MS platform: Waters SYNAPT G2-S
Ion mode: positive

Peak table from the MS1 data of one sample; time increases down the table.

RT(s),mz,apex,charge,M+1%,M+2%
78,303.886,1.1e2,-,-,-
79,201.888,1.7e2,-,-,-
79,296.904,1.6e2,-,-,-
79,380.224,1.6e2,-,-,-
79,158.977,1.5e2,-,-,-
79,254.869,1.4e2,-,-,-
79,163.001,1.1e2,-,-,-
79,208.913,1.1e2,-,-,-
79,236.879,1.1e2,-,-,-
79,229.858,1.1e2,-,-,-
80,234.948,2.0e2,-,-,-
80,287.888,1.8e2,-,-,-
80,245.078,1.4e2,-,-,-
80,217.859,1.4e2,-,-,-
80,186.926,1.4e2,-,-,-
80,286.888,1.3e2,-,-,-
80,247.893,1.3e2,-,-,-
82,206.917,2.2e2,-,-,-
82,277.874,1.7e2,-,-,-
82,210.949,1.6e2,-,-,-
82,296.842,1.4e2,-,-,-
82,318.868,1.4e2,-,-,-
82,172.944,1.3e2,-,-,-
82,157.974,1.2e2,-,-,-
82,225.912,1.2e2,-,-,-
82,239.889,1.2e2,-,-,-
82,250.954,1.1e2,-,-,-
83,276.907,1.9e2,-,-,-
83,297.874,1.9e2,-,-,-
83,212.964,1.4e2,-,-,-
83,236.846,1.3e2,-,-,-
83,265.131,1.2e2,-,-,-
83,175.131,1.2e2,-,-,-
83,269.914,1.2e2,-,-,-
84,295.834,1.6e2,-,-,-
84,158.964,1.5e2,-,-,-
84,256.898,1.4e2,-,-,-
84,336.864,1.4e2,-,-,-
84,220.872,1.2e2,-,-,-
84,242.923,1.2e2,-,-,-
84,238.885,1.2e2,-,-,-
84,273.890,1.1e2,-,-,-
85,142.961,2.0e2,-,-,-
85,155.154,1.6e2,-,-,-
85,187.924,1.4e2,-,-,-
85,189.936,1.3e2,-,-,-
86,130.159,4.4e2,-,-,-
86,112.968,1.7e2,-,-,-
86,262.861,1.3e2,-,-,-
87,274.879,1.4e2,-,-,-
87,125.963,1.3e2,-,-,-
87,160.972,1.2e2,-,-,-
87,304.895,1.1e2,-,-,-
87,174.933,1.1e2,-,-,-
88,302.855,1.4e2,-,-,-
88,160.917,1.2e2,-,-,-
88,126.987,1.1e2,-,-,-
88,206.929,1.1e2,-,-,-
89,231.901,1.5e2,-,-,-
89,239.236,1.4e2,-,-,-
89,249.939,1.4e2,-,-,-
89,266.883,1.3e2,-,-,-
91,189.000,2.1e2,-,-,-
91,198.958,1.4e2,-,-,-
91,156.077,1.3e2,-,-,-
91,159.946,1.2e2,-,-,-
92,318.055,1.5e2,-,-,-
92,219.948,1.2e2,-,-,-
92,293.846,1.2e2,-,-,-
92,247.865,1.1e2,-,-,-
92,290.887,1.1e2,-,-,-
93,268.909,1.9e2,-,-,-
93,242.881,1.8e2,-,-,-
93,154.967,1.4e2,-,-,-
93,227.939,1.4e2,-,-,-
93,221.162,1.3e2,-,-,-
93,212.919,1.3e2,-,-,-
93,203.940,1.3e2,-,-,-
94,259.894,1.9e2,-,-,-
94,172.976,1.8e2,-,-,-
94,232.928,1.4e2,-,-,-
94,272.931,1.3e2,-,-,-
94,112.052,1.2e2,-,-,-
94,286.892,1.1e2,-,-,-
94,271.914,1.1e2,-,-,-
94,184.992,1.1e2,-,-,-
95,173.078,1.1e3,-,-,-
95,223.904,1.5e2,-,-,-
95,136.035,1.2e2,-,-,-
95,237.934,1.1e2,-,-,-
95,260.892,1.1e2,-,-,-
95,132.003,1.1e2,-,-,-
96,161.132,2.1e2,-,-,-
96,247.943,1.8e2,-,-,-
96,189.945,1.8e2,-,-,-
96,296.844,1.7e2,-,-,-
96,236.948,1.6e2,-,-,-
96,107.951,1.1e2,-,-,-
97,189.962,1.4e2,-,-,-
97,181.932,1.3e2,-,-,-
